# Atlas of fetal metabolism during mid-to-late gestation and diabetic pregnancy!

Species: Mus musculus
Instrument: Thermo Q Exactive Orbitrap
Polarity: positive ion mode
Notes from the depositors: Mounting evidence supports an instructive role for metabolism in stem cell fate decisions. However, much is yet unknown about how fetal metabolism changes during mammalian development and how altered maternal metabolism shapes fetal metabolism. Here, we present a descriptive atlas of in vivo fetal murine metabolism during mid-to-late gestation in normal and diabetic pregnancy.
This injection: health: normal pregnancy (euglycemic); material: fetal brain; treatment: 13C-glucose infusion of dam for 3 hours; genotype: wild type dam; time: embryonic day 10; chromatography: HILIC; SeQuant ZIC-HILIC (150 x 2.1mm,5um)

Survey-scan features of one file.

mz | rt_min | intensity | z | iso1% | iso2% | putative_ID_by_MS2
532.3542 | 1.36 | 2.5e6 | 1 | 35 | - |
590.3597 | 1.36 | 1.8e6 | 1 | 37 | - |
518.3387 | 1.36 | 8.1e5 | - | - | - |
504.3230 | 1.42 | 1.2e8 | 1 | 32 | 5 |
654.3309 | 1.42 | 1.9e7 | 1 | 35 | 7 |
487.2959 | 1.42 | 3.6e6 | 1 | 31 | - |
637.3031 | 1.42 | 1.3e6 | 1 | 29 | - |
973.5849 | 1.42 | 1.2e6 | 1 | 65 | - |
801.5509 | 1.42 | 1.2e6 | 1 | 52 | - |
72.7029 | 1.42 | 1.1e6 | - | - | - |
389.2531 | 1.42 | 1.1e6 | 3 | 77 | - |
990.6121 | 1.42 | 9.2e5 | 1 | 59 | - |
504.0228 | 1.42 | 7.1e5 | 3 | 104 | - |
672.3411 | 1.42 | 6.7e5 | - | - | - |
290.1886 | 1.42 | 5.8e5 | - | - | - |
72.8143 | 1.42 | 3.8e5 | - | - | - |
836.5435 | 1.42 | 3.6e5 | 1 | 68 | - |
812.5428 | 1.42 | 2.9e5 | - | - | - |
638.3359 | 1.46 | 6.6e6 | 1 | 38 | 8 |
902.5789 | 1.46 | 2.4e6 | 1 | 52 | 61 |
376.3415 | 1.46 | 2.1e6 | 1 | 21 | - |
256.8502 | 1.46 | 1.9e6 | 3 | 43 | - |
294.8605 | 1.46 | 1.3e6 | - | - | - |
351.2425 | 1.46 | 1.2e6 | 3 | 82 | - |
680.4792 | 1.46 | 9.7e5 | 1 | 48 | - |
742.6359 | 1.46 | 8.8e5 | 1 | 60 | - |
621.3087 | 1.46 | 8.0e5 | 1 | 43 | - |
441.7874 | 1.46 | 7.8e5 | 2 | 67 | - |
526.3603 | 1.46 | 7.6e5 | - | - | - |
557.5033 | 1.46 | 7.0e5 | - | - | - |
419.3146 | 1.46 | 5.8e5 | - | - | - |
334.4781 | 1.46 | 5.7e5 | - | - | - |
263.6840 | 1.46 | 5.5e5 | - | - | - |
434.7795 | 1.46 | 5.3e5 | 2 | 60 | - |
628.1943 | 1.46 | 5.0e5 | 1 | 52 | - |
764.5205 | 1.46 | 4.6e5 | 1 | 57 | - |
527.3358 | 1.46 | 4.4e5 | - | - | - |
504.2084 | 1.46 | 4.4e5 | - | - | - |
445.6355 | 1.46 | 4.2e5 | - | - | - |
70.9257 | 1.46 | 3.8e5 | - | - | - |
540.4252 | 1.46 | 3.7e5 | - | - | - |
776.2309 | 1.46 | 3.0e5 | - | - | - |
126.0792 | 1.46 | 2.4e5 | - | - | - |
84.3961 | 1.46 | 2.0e5 | - | - | - |
350.2060 | 1.46 | 1.8e5 | - | - | - |
502.3155 | 1.51 | 2.9e7 | 1 | 32 | - |
768.5679 | 1.51 | 1.3e7 | 1 | 53 | 17 |
782.5679 | 1.51 | 4.5e6 | 1 | 50 | - |
784.5836 | 1.51 | 4.4e6 | 1 | 47 | - |
485.2889 | 1.51 | 4.2e6 | 1 | 33 | - |
918.5756 | 1.51 | 3.7e6 | 1 | 48 | 20 |
338.3410 | 1.51 | 2.9e6 | 1 | 23 | - |
786.5990 | 1.51 | 2.8e6 | 1 | 42 | 23 |
808.5834 | 1.51 | 2.7e6 | 1 | 43 | - |
384.7713 | 1.51 | 2.3e6 | 2 | 39 | - |
300.1982 | 1.51 | 2.0e6 | 2 | 30 | - |
806.5678 | 1.51 | 2.0e6 | 1 | 56 | - |
766.5526 | 1.51 | 1.9e6 | 1 | 54 | - |
810.5982 | 1.51 | 1.8e6 | 1 | 49 | 29 | PC 38:4, C46H84NO8P [M+H]+
780.5529 | 1.51 | 1.2e6 | 1 | 56 | - |
293.1904 | 1.51 | 8.0e5 | - | - | - |
714.6038 | 1.51 | 7.2e5 | - | - | - |
834.5984 | 1.51 | 7.1e5 | 1 | 67 | - |
85.3957 | 1.51 | 6.1e5 | - | - | - |
754.5363 | 1.51 | 6.1e5 | 1 | 48 | - |
312.3253 | 1.51 | 6.1e5 | - | - | - |
832.5828 | 1.51 | 5.8e5 | 1 | 63 | - |
467.2785 | 1.51 | 5.7e5 | - | - | - |
830.5677 | 1.51 | 5.7e5 | 1 | 68 | - |
916.5601 | 1.51 | 5.4e5 | 1 | 69 | - |
790.5355 | 1.51 | 5.3e5 | - | - | - |
708.4877 | 1.51 | 5.2e5 | - | - | - |
391.2835 | 1.51 | 5.0e5 | - | - | - |
81.3941 | 1.51 | 4.9e5 | - | - | - |
583.3769 | 1.51 | 4.4e5 | 2 | 61 | - |
509.2786 | 1.51 | 4.3e5 | - | - | - |
744.5533 | 1.51 | 4.2e5 | 1 | 71 | - |
724.5272 | 1.51 | 4.1e5 | - | - | - |
83.0848 | 1.51 | 4.0e5 | - | - | - |
85.5072 | 1.51 | 3.5e5 | - | - | - |
900.5624 | 1.51 | 3.3e5 | - | - | - |
438.3783 | 1.51 | 3.2e5 | - | - | - |
336.3255 | 1.51 | 2.6e5 | - | - | - |
944.7231 | 1.51 | 2.5e5 | - | - | - |
86.9513 | 1.51 | 2.2e5 | - | - | - |
87.1752 | 1.51 | 2.2e5 | - | - | - |
758.5680 | 1.56 | 9.0e6 | 1 | 52 | - | PC 34:2, C42H80NO8P [M+H]+
732.5523 | 1.56 | 8.8e6 | 1 | 44 | - |
760.5832 | 1.56 | 8.7e6 | 1 | 47 | 16 | PC 34:1, C42H82NO8P [M+H]+
282.3302 | 1.56 | 5.0e6 | - | - | - |
452.3209 | 1.56 | 3.2e6 | 1 | 21 | - |
734.5661 | 1.56 | 3.1e6 | 1 | 46 | 20 |
756.5522 | 1.56 | 3.1e6 | 1 | 45 | - |
619.6124 | 1.56 | 2.6e6 | 1 | 46 | 9 |
706.5370 | 1.56 | 2.4e6 | 1 | 48 | 17 |
730.5368 | 1.56 | 2.4e6 | 1 | 51 | - |
450.3783 | 1.56 | 2.3e6 | 1 | 26 | - |
704.5207 | 1.56 | 1.5e6 | 1 | 50 | - |
563.1961 | 1.56 | 1.4e6 | 1 | 41 | - |
488.3575 | 1.56 | 1.2e6 | 1 | 21 | - |
532.3839 | 1.56 | 1.2e6 | 1 | 35 | - |
593.5976 | 1.56 | 1.1e6 | 1 | 49 | - |
620.4358 | 1.56 | 1.1e6 | 1 | 34 | - |
576.4097 | 1.56 | 1.1e6 | 1 | 41 | - |
444.3312 | 1.56 | 1.0e6 | - | - | - |
359.3148 | 1.56 | 8.1e5 | - | - | - |
283.1550 | 1.56 | 8.0e5 | - | - | - |
703.5737 | 1.56 | 7.2e5 | - | - | - |
664.4610 | 1.56 | 7.0e5 | - | - | - |
379.2473 | 1.56 | 6.4e5 | - | - | - |
836.6139 | 1.56 | 6.3e5 | 1 | 53 | - |
468.1904 | 1.56 | 6.3e5 | - | - | - |
280.2087 | 1.56 | 5.9e5 | - | - | - |
740.5209 | 1.56 | 5.4e5 | - | - | - |
293.6917 | 1.56 | 5.3e5 | - | - | - |
373.2943 | 1.56 | 5.1e5 | - | - | - |
350.3260 | 1.56 | 4.7e5 | - | - | - |
355.2837 | 1.56 | 4.7e5 | - | - | - |
392.3365 | 1.56 | 4.5e5 | - | - | - |
84.2847 | 1.56 | 4.5e5 | - | - | - |
323.3049 | 1.56 | 4.3e5 | - | - | - |
451.1635 | 1.56 | 4.3e5 | - | - | - |
84.5086 | 1.56 | 4.0e5 | - | - | - |
742.5520 | 1.56 | 3.9e5 | - | - | - |
752.5148 | 1.56 | 3.9e5 | - | - | - |
212.2006 | 1.56 | 3.7e5 | - | - | - |
561.1810 | 1.56 | 3.7e5 | - | - | - |
750.5403 | 1.56 | 3.6e5 | - | - | - |
380.3363 | 1.56 | 3.5e5 | - | - | - |
226.2162 | 1.56 | 3.5e5 | - | - | - |
544.3620 | 1.56 | 3.4e5 | - | - | - |
599.3897 | 1.56 | 3.3e5 | - | - | - |
336.3101 | 1.56 | 3.2e5 | - | - | - |
728.5218 | 1.56 | 3.0e5 | - | - | - |
468.3888 | 1.56 | 2.9e5 | - | - | - |
526.4306 | 1.56 | 2.8e5 | - | - | - |
600.4669 | 1.56 | 2.8e5 | - | - | - |
341.3048 | 1.56 | 2.1e5 | - | - | - |
81.0694 | 1.56 | 2.0e5 | - | - | - |
282.2784 | 1.60 | 6.5e8 | 1 | 20 | 2 |
563.5500 | 1.60 | 3.1e8 | 1 | 39 | 9 |
561.5346 | 1.60 | 7.2e7 | 1 | 40 | - |
299.3051 | 1.60 | 3.5e7 | 1 | 17 | 2 | C18H39N2O+
284.2941 | 1.60 | 1.8e7 | 1 | 18 | 2 |
559.5190 | 1.60 | 6.5e6 | 1 | 37 | - |
310.3097 | 1.60 | 3.7e6 | 1 | 24 | - |
591.5811 | 1.60 | 3.4e6 | 1 | 37 | - |
390.3206 | 1.60 | 2.0e6 | 1 | 25 | 22 |
466.1748 | 1.60 | 1.8e6 | 1 | 17 | - |
280.2130 | 1.60 | 1.7e6 | - | - | - |
280.3891 | 1.60 | 1.2e6 | - | - | - |
245.2260 | 1.60 | 1.2e6 | - | - | - |
247.2417 | 1.60 | 1.0e6 | - | - | - |
280.2793 | 1.60 | 1.0e6 | - | - | - |
280.2764 | 1.60 | 8.9e5 | - | - | - |
280.3109 | 1.60 | 8.1e5 | - | - | - |
271.2263 | 1.60 | 7.2e5 | - | - | - |
280.3185 | 1.60 | 6.8e5 | - | - | - |
140.8857 | 1.60 | 6.5e5 | - | - | - |
540.5535 | 1.60 | 6.4e5 | - | - | - |
297.2419 | 1.60 | 6.1e5 | - | - | - |
184.1694 | 1.60 | 6.1e5 | - | - | - |
375.3100 | 1.60 | 6.1e5 | - | - | - |
589.5653 | 1.60 | 5.7e5 | - | - | - |
422.3470 | 1.60 | 5.6e5 | - | - | - |
737.5722 | 1.60 | 5.1e5 | - | - | - |
72.0442 | 1.60 | 5.0e5 | - | - | - |
394.3520 | 1.60 | 4.7e5 | - | - | - |
356.2786 | 1.60 | 4.6e5 | - | - | - |
617.5970 | 1.60 | 4.0e5 | - | - | - |
561.8915 | 1.60 | 4.0e5 | - | - | - |
341.3154 | 1.60 | 3.9e5 | - | - | - |
317.2320 | 1.60 | 3.9e5 | - | - | - |
746.5674 | 1.60 | 3.8e5 | - | - | - |
357.2995 | 1.60 | 3.8e5 | - | - | - |
280.1978 | 1.60 | 3.6e5 | - | - | - |
500.3786 | 1.60 | 3.4e5 | - | - | - |
70.0652 | 1.60 | 3.2e5 | - | - | - |
337.2004 | 1.60 | 3.2e5 | - | - | - |
362.2896 | 1.60 | 3.2e5 | - | - | - |
718.5371 | 1.60 | 3.2e5 | - | - | - |
746.6036 | 1.60 | 3.1e5 | - | - | - |
224.2006 | 1.60 | 3.0e5 | - | - | - |
81.5055 | 1.60 | 2.7e5 | - | - | - |
308.2942 | 1.60 | 2.6e5 | - | - | - |
141.1366 | 1.60 | 2.6e5 | - | - | - |
296.2943 | 1.60 | 2.6e5 | - | - | - |
133.1010 | 1.60 | 2.5e5 | - | - | - |
482.4044 | 1.60 | 2.3e5 | - | - | - |
280.2632 | 1.65 | 1.8e8 | 1 | 19 | 2 |
537.5346 | 1.65 | 3.8e7 | 1 | 37 | 7 | C34H69N2O2+
256.2631 | 1.65 | 3.2e7 | 1 | 16 | 1 |
404.2063 | 1.65 | 3.0e7 | 1 | 25 | 4 | C22H30NO6+
297.2895 | 1.65 | 2.3e7 | 1 | 20 | - |
298.2735 | 1.65 | 9.0e6 | 1 | 18 | - |
387.1794 | 1.65 | 8.2e6 | 1 | 26 | 4 |
263.2365 | 1.65 | 5.6e6 | 1 | 21 | - | C18H31O+
535.5190 | 1.65 | 4.9e6 | 1 | 39 | - |
243.1826 | 1.65 | 4.5e6 | 2 | 21 | - |
282.1524 | 1.65 | 3.9e6 | 1 | 15 | - |
